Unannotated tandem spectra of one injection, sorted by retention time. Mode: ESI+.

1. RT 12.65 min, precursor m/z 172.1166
mz <- c(165.284, 158.092, 133.930)
intensity <- c(54, 91, 100)

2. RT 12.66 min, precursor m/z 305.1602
mz <- c(305.159, 303.290, 303.139, 303.099, 287.134, 270.750, 248.071, 245.152, 190.048, 184.890, 183.108, 166.091, 145.106)
intensity <- c(100, 3, 7, 5, 6, 4, 6, 4, 5, 6, 8, 6, 5)

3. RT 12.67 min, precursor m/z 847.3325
mz <- c(847.322, 843.720, 659.209, 471.105, 459.130, 458.129, 457.126, 456.129, 455.128, 455.042, 452.522, 447.356, 397.156, 395.159, 354.100, 353.105, 352.105, 319.197, 288.031, 286.031, 184.074, 174.112, 173.116, 172.116, 156.138, 129.147, 128.143, 116.053)
intensity <- c(12, 6, 6, 18, 4, 8, 50, 38, 100, 4, 4, 8, 5, 11, 8, 6, 14, 4, 5, 7, 10, 4, 9, 48, 31, 3, 10, 6)

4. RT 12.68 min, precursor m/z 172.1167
mz <- c(154.987)
intensity <- c(100)

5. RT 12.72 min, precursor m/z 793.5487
mz <- c(793.543, 790.626, 727.547, 726.562, 725.558, 669.507, 667.472, 666.482, 652.621, 651.569, 636.865, 610.835, 589.544, 543.491, 542.546, 542.488, 498.859, 491.146, 473.102, 421.340, 415.175, 247.022, 238.141, 233.119, 217.093, 185.077, 184.071, 137.130)
intensity <- c(41, 14, 24, 73, 100, 14, 37, 41, 13, 11, 10, 10, 10, 24, 13, 90, 12, 13, 11, 12, 10, 11, 10, 14, 10, 12, 13, 13)

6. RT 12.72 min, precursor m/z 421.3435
mz <- c(421.340, 419.342, 419.307, 410.336, 406.358, 400.096, 392.257, 390.764, 389.243, 379.268, 377.271, 310.314, 283.286, 264.267, 254.250, 236.039, 227.169, 204.093, 204.030, 195.046, 187.145, 185.085, 184.076, 173.117, 165.164, 135.008, 116.050, 112.039)
intensity <- c(100, 8, 9, 8, 6, 16, 7, 7, 8, 9, 7, 13, 6, 18, 11, 6, 7, 6, 6, 7, 8, 10, 13, 7, 6, 7, 6, 8)

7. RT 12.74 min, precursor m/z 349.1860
mz <- c(349.185, 347.344, 347.223, 347.158, 345.728, 345.199, 343.280, 315.266, 305.376, 303.099, 272.882, 271.238, 265.268, 264.868, 264.269, 256.265, 250.254, 239.236, 229.201, 221.795, 185.071, 184.200, 184.073, 171.127, 155.173, 135.115, 135.004, 125.001)
intensity <- c(76, 5, 11, 7, 5, 9, 16, 4, 13, 10, 8, 7, 11, 7, 100, 7, 8, 13, 10, 10, 14, 8, 93, 12, 11, 11, 8, 8)

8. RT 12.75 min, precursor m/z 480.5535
mz <- c(480.547, 478.547, 478.445, 478.339, 477.368, 477.321, 458.334, 442.140, 439.245, 385.073, 375.291, 371.242, 349.071, 339.272, 322.769, 309.231, 295.186, 283.263, 270.317, 265.133, 261.130, 254.274, 242.284, 227.199, 180.960, 169.100, 162.134, 116.057)
intensity <- c(100, 13, 31, 24, 22, 13, 15, 19, 11, 15, 13, 17, 15, 10, 14, 9, 13, 12, 19, 12, 15, 11, 10, 11, 15, 13, 14, 21)

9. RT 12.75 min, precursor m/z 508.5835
mz <- c(508.579, 506.470, 505.399, 499.419, 492.540, 490.449, 478.338, 471.296, 469.345, 465.988, 463.284, 433.234, 417.270, 381.298, 374.938, 315.001, 270.321, 269.190, 268.276, 256.265, 242.284, 237.212, 229.153, 210.188, 167.994, 146.909, 127.099, 109.098)
intensity <- c(100, 14, 8, 8, 11, 10, 7, 10, 10, 7, 9, 7, 8, 7, 9, 10, 8, 8, 8, 8, 8, 8, 8, 8, 8, 11, 10, 9)

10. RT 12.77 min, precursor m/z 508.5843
mz <- c(508.582, 506.560, 506.489, 506.341, 506.086, 505.430, 505.311, 473.307, 446.894, 441.333, 437.278, 423.943, 383.337, 381.337, 381.298, 372.262, 369.315, 343.788, 309.340, 296.894, 271.339, 256.293, 252.877, 250.257, 231.103, 209.153, 200.949, 194.938)
intensity <- c(100, 11, 10, 7, 10, 10, 8, 12, 8, 8, 8, 8, 7, 9, 8, 8, 7, 6, 9, 8, 7, 7, 8, 9, 10, 8, 7, 8)

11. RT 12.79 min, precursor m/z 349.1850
mz <- c(349.181, 344.294, 343.291, 328.826, 303.127, 283.279, 265.033, 264.268, 263.054, 256.270, 239.236, 193.161, 185.071, 184.073, 175.144, 172.045, 163.149, 124.998, 93.081)
intensity <- c(100, 6, 7, 10, 8, 10, 8, 97, 6, 9, 11, 10, 7, 66, 16, 8, 8, 22, 11)

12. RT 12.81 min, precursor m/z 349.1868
mz <- c(349.186, 347.351, 347.314, 347.225, 347.173, 343.788, 343.287, 317.248, 315.262, 311.222, 307.836, 302.067, 265.274, 264.958, 264.268, 258.922, 257.257, 256.265, 239.239, 236.229, 185.071, 184.075, 164.140, 152.141, 151.144, 135.121, 124.999, 98.983)
intensity <- c(100, 8, 7, 8, 14, 15, 12, 13, 12, 7, 10, 11, 13, 12, 86, 7, 8, 12, 11, 13, 11, 92, 6, 12, 10, 15, 8, 10)

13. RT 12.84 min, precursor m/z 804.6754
mz <- c(801.797, 801.669, 770.539, 746.521, 671.389, 669.882, 625.561, 600.524, 556.513, 537.264, 484.175, 477.333, 465.365, 465.309, 427.145, 378.362, 352.937, 342.211, 303.022, 291.114, 288.082, 270.972, 226.950, 184.073, 172.121, 146.977, 146.076, 135.010)
intensity <- c(9, 11, 9, 9, 8, 10, 8, 8, 9, 8, 8, 10, 8, 8, 8, 8, 9, 9, 11, 8, 9, 9, 9, 100, 10, 9, 9, 11)

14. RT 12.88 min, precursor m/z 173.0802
mz <- c(173.078, 160.098, 159.091, 135.105)
intensity <- c(100, 10, 13, 10)

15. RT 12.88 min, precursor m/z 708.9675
mz <- c(708.964, 707.313, 706.577, 705.578, 701.767, 675.727, 670.589, 565.536, 564.539, 527.448, 437.316, 356.292, 330.199, 318.902, 281.911, 226.951, 217.102, 210.861, 188.089, 187.091, 186.079, 185.074, 184.074, 173.081, 127.007, 124.996, 122.105, 106.949)
intensity <- c(39, 14, 49, 61, 10, 9, 9, 16, 18, 9, 9, 11, 12, 9, 9, 11, 10, 10, 10, 9, 13, 33, 100, 9, 9, 10, 10, 10)

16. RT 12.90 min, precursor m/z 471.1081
mz <- c(471.105, 469.460, 469.365, 468.544, 468.492, 468.452, 468.384, 461.711, 453.452, 397.168, 367.254, 337.274, 336.937, 323.167, 290.029, 287.047, 265.953, 265.247, 258.276, 257.190, 242.166, 194.941, 173.119, 172.114, 146.103, 128.141, 117.052, 116.054)
intensity <- c(100, 6, 12, 6, 6, 7, 7, 6, 7, 6, 6, 7, 6, 6, 7, 7, 6, 6, 6, 7, 6, 6, 9, 40, 6, 12, 8, 25)

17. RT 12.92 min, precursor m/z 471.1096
mz <- c(471.107, 468.468, 468.355, 464.659, 438.400, 431.165, 429.288, 411.329, 400.810, 356.055, 336.839, 309.298, 286.033, 253.982, 242.250, 241.272, 228.084, 212.247, 208.084, 200.951, 184.167, 174.137, 172.118, 137.010, 128.146, 117.057, 116.055, 109.100)
intensity <- c(100, 8, 7, 10, 6, 17, 6, 6, 8, 7, 7, 9, 6, 7, 6, 6, 6, 8, 5, 8, 5, 9, 44, 8, 13, 7, 34, 6)

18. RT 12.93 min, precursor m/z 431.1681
mz <- c(431.170, 429.363, 429.330, 429.210, 428.361, 425.355, 389.299, 388.248, 365.186, 356.157, 318.117, 245.100, 240.188, 231.088, 229.076, 228.082, 227.159, 227.079, 226.955, 215.177, 204.087, 194.993, 194.124, 173.116, 172.119, 158.965, 137.134, 116.050)
intensity <- c(70, 6, 6, 4, 6, 5, 6, 4, 5, 4, 6, 10, 5, 5, 18, 10, 5, 100, 11, 4, 6, 6, 4, 4, 20, 6, 5, 7)

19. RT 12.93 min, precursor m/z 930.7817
mz <- c(926.685, 897.171, 793.559, 726.571, 725.566, 666.490, 575.210, 543.502, 542.511, 542.480, 524.608, 523.607, 522.839, 522.603, 521.579, 520.590, 519.103, 509.936, 495.568, 494.567, 431.173, 315.185, 315.008, 313.999, 227.072, 226.953, 177.119, 172.117)
intensity <- c(5, 5, 15, 6, 9, 7, 5, 5, 7, 8, 18, 39, 5, 100, 5, 5, 11, 6, 5, 5, 6, 5, 5, 5, 5, 5, 5, 7)

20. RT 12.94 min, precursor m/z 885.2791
mz <- c(476.108, 475.105, 474.111, 473.108, 472.111, 471.110, 288.035, 286.038, 270.026, 173.119, 172.117, 128.147, 116.055)
intensity <- c(7, 35, 38, 100, 18, 31, 4, 3, 2, 4, 24, 4, 4)

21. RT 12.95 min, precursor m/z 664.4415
mz <- c(662.663, 662.466, 661.491, 661.430, 660.515, 658.767, 648.640, 639.354, 629.354, 621.520, 594.157, 522.508, 521.285, 469.831, 415.149, 355.189, 344.923, 310.956, 310.291, 309.277, 270.982, 268.290, 256.121, 226.958, 217.119, 211.097, 184.889, 184.083)
intensity <- c(50, 51, 78, 54, 51, 77, 69, 62, 52, 48, 66, 66, 50, 68, 50, 56, 64, 50, 55, 52, 53, 56, 49, 100, 64, 59, 56, 60)

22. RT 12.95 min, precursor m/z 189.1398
mz <- c(182.970, 174.129, 160.112, 150.137, 149.123, 148.114, 135.104, 134.101, 133.083, 100.954)
intensity <- c(9, 15, 10, 26, 100, 20, 12, 42, 14, 12)

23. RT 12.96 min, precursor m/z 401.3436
mz <- c(379.242, 378.019, 372.260, 371.251, 369.026, 359.025, 302.161, 281.143, 265.271, 265.117, 264.272, 247.250, 243.217, 214.166, 213.175, 205.191, 201.134, 189.140, 184.078, 183.126, 171.123, 145.145, 144.099, 135.116, 119.088, 115.970, 115.091, 109.105)
intensity <- c(70, 90, 70, 76, 75, 66, 63, 67, 63, 71, 98, 65, 74, 68, 67, 63, 70, 64, 100, 66, 76, 96, 65, 69, 64, 68, 70, 64)

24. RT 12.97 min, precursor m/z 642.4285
mz <- c(642.430, 640.907, 640.585, 640.410, 639.738, 613.446, 605.546, 600.980, 596.325, 542.492, 506.907, 471.104, 445.373, 436.293, 391.308, 353.286, 336.923, 283.266, 268.032, 264.268, 255.230, 226.952, 218.929, 217.116, 173.079, 172.120, 150.126, 135.081)
intensity <- c(100, 4, 7, 5, 4, 5, 8, 6, 4, 5, 4, 9, 4, 4, 5, 4, 4, 8, 4, 5, 6, 7, 6, 5, 6, 4, 7, 5)

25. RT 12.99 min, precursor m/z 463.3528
mz <- c(463.353, 461.345, 460.387, 460.324, 459.934, 420.338, 417.332, 414.244, 393.224, 327.186, 310.335, 296.182, 256.175, 242.291, 240.280, 184.075, 182.994, 173.087, 165.086, 139.042, 137.136, 137.010, 135.002, 133.102, 132.994, 123.111, 107.967, 98.021)
intensity <- c(23, 100, 15, 20, 13, 14, 13, 13, 13, 13, 14, 13, 13, 20, 12, 14, 15, 17, 14, 12, 14, 15, 52, 12, 26, 12, 15, 13)

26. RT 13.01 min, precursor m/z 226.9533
mz <- c(211.127, 201.110, 184.201, 184.087, 171.951, 167.180, 167.121, 167.075, 158.960, 157.111, 156.966, 143.960, 128.140, 128.108, 114.952)
intensity <- c(98, 60, 94, 79, 79, 76, 70, 90, 81, 37, 89, 70, 87, 70, 100)

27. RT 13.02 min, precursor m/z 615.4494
mz <- c(613.903, 613.529, 613.458, 612.461, 611.361, 585.376, 582.361, 558.160, 557.158, 542.504, 531.349, 516.342, 515.333, 467.349, 369.346, 329.129, 321.241, 320.863, 313.199, 266.016, 227.961, 226.947, 173.078, 151.124, 150.125, 148.111, 148.019, 138.907)
intensity <- c(54, 47, 47, 50, 62, 50, 58, 81, 80, 45, 44, 61, 46, 55, 56, 48, 90, 52, 49, 56, 44, 68, 100, 62, 57, 54, 42, 43)

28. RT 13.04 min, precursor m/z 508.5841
mz <- c(508.581, 506.731, 506.544, 506.476, 506.423, 506.386, 506.216, 505.871, 505.445, 504.466, 494.304, 492.568, 470.350, 465.357, 443.283, 402.284, 382.332, 347.796, 345.181, 329.242, 297.286, 270.309, 259.284, 256.298, 226.953, 223.090, 172.117, 102.095)
intensity <- c(100, 4, 4, 10, 9, 4, 3, 3, 3, 3, 4, 5, 4, 5, 4, 3, 4, 4, 3, 3, 6, 4, 4, 4, 4, 4, 4, 5)

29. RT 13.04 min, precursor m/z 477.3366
mz <- c(477.332, 475.513, 475.419, 475.325, 474.394, 474.234, 460.348, 439.291, 433.350, 429.312, 413.102, 411.308, 365.893, 358.149, 327.218, 289.134, 280.239, 278.281, 270.969, 270.321, 262.048, 256.290, 218.106, 206.894, 151.144, 150.125, 135.005, 113.022)
intensity <- c(100, 10, 10, 83, 10, 9, 10, 9, 8, 10, 11, 9, 12, 9, 11, 8, 9, 11, 10, 8, 8, 10, 10, 9, 8, 8, 14, 12)

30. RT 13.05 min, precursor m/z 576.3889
mz <- c(576.385, 574.451, 574.253, 573.526, 573.420, 566.416, 539.324, 537.308, 536.591, 534.266, 531.449, 529.428, 521.290, 515.434, 510.142, 508.354, 482.775, 446.234, 319.133, 295.172, 271.310, 264.263, 257.273, 256.262, 251.177, 219.218, 205.192, 150.133)
intensity <- c(100, 4, 2, 2, 2, 2, 2, 6, 2, 2, 2, 2, 2, 2, 2, 2, 2, 2, 2, 2, 2, 2, 2, 2, 2, 2, 2, 2)

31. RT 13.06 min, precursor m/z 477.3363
mz <- c(477.332, 475.392, 475.319, 475.227, 475.105, 474.940, 474.659, 474.296, 466.327, 459.280, 456.810, 439.132, 438.296, 435.329, 434.341, 417.299, 337.734, 329.252, 314.221, 270.098, 267.205, 242.284, 210.071, 206.099, 198.180, 192.180, 173.078, 151.132)
intensity <- c(100, 12, 50, 9, 15, 9, 7, 12, 7, 10, 9, 8, 8, 8, 11, 7, 11, 8, 9, 7, 8, 7, 8, 11, 10, 9, 8, 7)

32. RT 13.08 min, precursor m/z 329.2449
mz <- c(329.242, 327.377, 327.211, 327.143, 326.384, 319.087, 313.178, 312.083, 287.307, 287.283, 286.287, 285.828, 285.282, 271.241, 268.270, 249.062, 247.072, 222.867, 218.877, 175.152, 174.158, 150.138)
intensity <- c(100, 6, 8, 9, 6, 7, 7, 5, 6, 15, 6, 3, 10, 5, 6, 10, 5, 7, 6, 7, 9, 9)

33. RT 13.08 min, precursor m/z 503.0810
mz <- c(503.075, 501.524, 501.418, 500.525, 500.456, 500.339, 485.412, 483.410, 471.287, 465.327, 463.319, 461.337, 459.321, 435.329, 363.264, 329.248, 284.332, 238.904, 217.117, 216.153, 190.056, 182.086, 174.121, 173.118, 172.116, 172.058, 141.161, 116.053)
intensity <- c(21, 11, 12, 7, 7, 6, 7, 7, 7, 6, 9, 16, 13, 6, 8, 7, 7, 7, 15, 8, 7, 6, 9, 33, 100, 6, 6, 14)

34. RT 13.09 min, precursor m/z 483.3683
mz <- c(483.364, 481.547, 481.399, 481.361, 480.550, 480.455, 480.353, 465.237, 445.347, 444.210, 443.306, 439.358, 418.320, 401.323, 381.345, 330.221, 317.127, 317.057, 285.195, 280.886, 277.146, 271.244, 244.221, 243.059, 242.929, 240.182, 228.187, 113.022)
intensity <- c(100, 44, 18, 13, 54, 12, 17, 15, 14, 11, 13, 11, 10, 11, 14, 10, 9, 12, 11, 10, 10, 12, 14, 9, 10, 12, 11, 9)

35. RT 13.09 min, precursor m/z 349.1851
mz <- c(349.183, 347.322, 347.281, 347.222, 347.099, 315.072, 309.151, 264.268, 256.262, 247.244, 184.070, 166.063, 151.149, 135.008, 125.000)
intensity <- c(100, 5, 4, 3, 4, 6, 3, 10, 5, 7, 12, 4, 6, 6, 4)

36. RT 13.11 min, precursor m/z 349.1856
mz <- c(349.184, 347.337, 347.287, 347.218, 346.384, 311.124, 305.161, 304.258, 264.269, 256.268, 184.176, 184.079, 173.073, 163.150, 139.057, 125.001)
intensity <- c(100, 5, 4, 4, 3, 2, 4, 4, 11, 4, 4, 7, 5, 3, 4, 4)

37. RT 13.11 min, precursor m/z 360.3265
mz <- c(360.323, 358.365, 358.303, 358.255, 342.197, 333.284, 322.294, 321.184, 320.297, 320.272, 319.218, 297.890, 284.158, 238.132, 226.950, 184.076, 177.128, 158.963, 150.128, 118.965)
intensity <- c(100, 10, 19, 9, 5, 10, 8, 6, 9, 7, 8, 9, 8, 10, 22, 11, 8, 21, 9, 8)

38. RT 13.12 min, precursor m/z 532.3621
mz <- c(532.358, 530.799, 530.457, 530.421, 530.384, 529.431, 513.424, 510.667, 508.493, 494.322, 492.315, 491.419, 491.314, 490.185, 487.334, 478.456, 471.058, 395.377, 380.956, 350.262, 338.961, 336.927, 285.044, 228.220, 210.159, 200.955, 195.143, 177.107)
intensity <- c(100, 5, 13, 3, 5, 3, 3, 4, 3, 4, 4, 3, 6, 3, 3, 3, 4, 3, 3, 4, 3, 5, 4, 3, 3, 6, 4, 3)

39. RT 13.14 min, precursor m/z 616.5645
mz <- c(616.562, 614.633, 614.562, 614.439, 613.587, 613.534, 613.447, 612.843, 601.159, 577.442, 571.480, 557.160, 515.360, 459.170, 416.117, 324.258, 323.258, 321.232, 299.166, 283.169, 241.016, 228.208, 206.188, 175.129, 173.080, 152.139, 151.130, 150.126)
intensity <- c(100, 25, 28, 32, 28, 49, 39, 25, 25, 31, 44, 32, 26, 26, 32, 30, 60, 25, 27, 27, 29, 34, 34, 28, 31, 34, 28, 39)

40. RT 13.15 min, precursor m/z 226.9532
mz <- c(225.145, 212.131, 210.113, 185.109, 184.171, 169.994, 169.945, 167.914, 158.964, 146.095)
intensity <- c(86, 47, 64, 62, 76, 45, 72, 72, 74, 100)

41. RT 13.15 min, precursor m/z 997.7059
mz <- c(997.696, 995.662, 927.274, 808.767, 775.082, 751.582, 725.551, 667.482, 648.799, 628.805, 628.077, 601.442, 598.795, 543.520, 494.561, 466.537, 459.310, 452.037, 430.926, 362.934, 355.255, 348.276, 298.024, 255.947, 243.214, 234.949, 232.913, 226.956)
intensity <- c(100, 12, 12, 11, 15, 11, 24, 11, 12, 11, 14, 14, 12, 15, 16, 13, 11, 20, 11, 11, 13, 13, 10, 12, 11, 16, 12, 13)

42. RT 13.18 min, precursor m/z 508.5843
mz <- c(508.581, 506.468, 506.386, 506.234, 505.411, 505.339, 505.302, 487.809, 483.340, 474.971, 469.186, 468.988, 465.401, 463.369, 406.346, 391.198, 369.090, 355.950, 287.965, 286.343, 284.344, 275.024, 270.314, 200.157, 177.049, 172.116, 171.060, 129.987)
intensity <- c(100, 3, 2, 2, 2, 2, 3, 3, 2, 2, 2, 3, 3, 2, 2, 2, 2, 4, 3, 3, 3, 2, 4, 3, 3, 2, 2, 3)

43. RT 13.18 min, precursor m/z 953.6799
mz <- c(953.671, 951.723, 950.614, 950.483, 949.670, 949.587, 897.751, 835.668, 819.004, 789.807, 755.292, 725.576, 678.891, 645.068, 640.522, 624.362, 558.144, 532.910, 495.565, 494.565, 477.334, 467.158, 465.224, 422.883, 362.922, 326.895, 270.982, 158.967)
intensity <- c(100, 7, 10, 7, 6, 6, 6, 6, 8, 6, 7, 8, 6, 7, 7, 9, 7, 6, 9, 15, 7, 6, 6, 6, 6, 8, 7, 6)

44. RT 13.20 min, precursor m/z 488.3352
mz <- c(488.335, 486.754, 486.400, 486.337, 485.504, 485.136, 472.182, 468.423, 457.121, 448.330, 447.332, 446.314, 445.297, 431.352, 422.953, 421.322, 354.862, 352.896, 315.015, 265.961, 230.257, 218.926, 216.933, 200.961, 172.112, 167.994, 150.128, 117.057)
intensity <- c(100, 16, 13, 11, 13, 9, 12, 10, 10, 11, 10, 12, 15, 11, 10, 10, 12, 13, 12, 12, 11, 12, 15, 14, 12, 9, 12, 10)

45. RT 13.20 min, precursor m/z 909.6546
mz <- c(909.649, 907.085, 906.683, 864.195, 837.679, 819.494, 776.546, 725.542, 667.459, 666.503, 587.169, 554.370, 532.336, 525.334, 480.125, 479.027, 461.356, 406.856, 388.785, 369.217, 364.874, 331.209, 286.973, 226.950, 197.114, 150.130, 136.109, 121.063)
intensity <- c(100, 5, 5, 5, 6, 5, 6, 9, 5, 6, 6, 6, 6, 5, 5, 5, 7, 5, 6, 6, 5, 5, 6, 13, 6, 8, 6, 6)

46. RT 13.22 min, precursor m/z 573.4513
mz <- c(573.449, 571.502, 571.429, 570.592, 534.032, 530.996, 524.814, 486.372, 475.368, 472.472, 471.359, 437.862, 436.775, 394.302, 371.902, 369.890, 315.005, 314.849, 271.156, 270.976, 266.968, 262.161, 256.265, 200.952, 173.078, 161.135, 150.130, 95.087)
intensity <- c(100, 11, 29, 12, 11, 12, 9, 11, 22, 12, 13, 9, 12, 10, 10, 10, 10, 11, 10, 10, 9, 9, 11, 9, 13, 10, 19, 12)

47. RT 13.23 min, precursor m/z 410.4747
mz <- c(410.471, 407.330, 394.357, 385.656, 371.154, 352.388, 352.354, 345.244, 343.217, 318.007, 315.160, 293.285, 284.272, 277.186, 266.165, 265.272, 264.272, 229.195, 214.261, 186.226, 186.077, 185.077, 184.887, 184.074, 150.126, 135.008, 132.988, 105.066)
intensity <- c(100, 4, 5, 5, 5, 3, 3, 3, 5, 3, 4, 4, 4, 4, 4, 4, 5, 3, 3, 4, 4, 4, 3, 14, 4, 4, 5, 6)

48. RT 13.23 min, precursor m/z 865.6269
mz <- c(865.623, 863.715, 863.652, 862.613, 862.564, 835.651, 794.422, 698.807, 685.441, 684.623, 617.582, 574.502, 542.319, 527.114, 496.351, 495.575, 494.565, 493.338, 450.258, 430.893, 393.294, 390.238, 265.955, 216.920, 200.067, 184.071, 158.965, 146.980)
intensity <- c(100, 5, 7, 8, 4, 5, 5, 5, 5, 5, 5, 4, 5, 4, 4, 12, 18, 6, 5, 5, 5, 5, 6, 5, 5, 5, 4, 8)

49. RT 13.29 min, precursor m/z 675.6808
mz <- c(673.628, 673.539, 672.634, 672.545, 558.440, 537.526, 475.405, 474.935, 472.909, 341.344, 340.355, 339.341, 338.342, 321.318, 314.009, 303.305, 254.040, 244.159, 185.073, 184.072, 170.150, 156.138, 151.127, 150.125, 136.111, 125.137, 125.006, 122.101)
intensity <- c(10, 8, 15, 9, 8, 10, 8, 9, 8, 8, 8, 38, 100, 17, 8, 9, 8, 9, 15, 63, 8, 8, 8, 15, 9, 8, 9, 8)

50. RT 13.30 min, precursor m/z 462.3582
mz <- c(462.355, 460.484, 460.382, 460.351, 460.262, 403.323, 400.287, 393.299, 361.320, 359.318, 353.061, 350.809, 270.980, 267.163, 258.916, 256.033, 254.257, 250.182, 242.283, 240.102, 226.947, 182.003, 173.075, 168.046, 167.989, 167.088, 158.962, 135.001)
intensity <- c(100, 4, 4, 5, 4, 5, 4, 4, 5, 4, 5, 4, 5, 5, 5, 3, 4, 4, 5, 5, 4, 5, 6, 4, 4, 5, 6, 5)

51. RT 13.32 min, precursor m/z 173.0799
mz <- c(173.078, 171.096, 159.091, 135.103, 131.072)
intensity <- c(100, 7, 7, 12, 6)

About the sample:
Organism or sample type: Lactobacillus fermentum
Mass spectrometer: maXis
Preparation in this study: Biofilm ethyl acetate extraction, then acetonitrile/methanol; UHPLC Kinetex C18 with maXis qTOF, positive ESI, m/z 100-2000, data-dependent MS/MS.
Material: biofilm extract
Project: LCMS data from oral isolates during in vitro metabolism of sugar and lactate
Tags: oral bacteria
Repository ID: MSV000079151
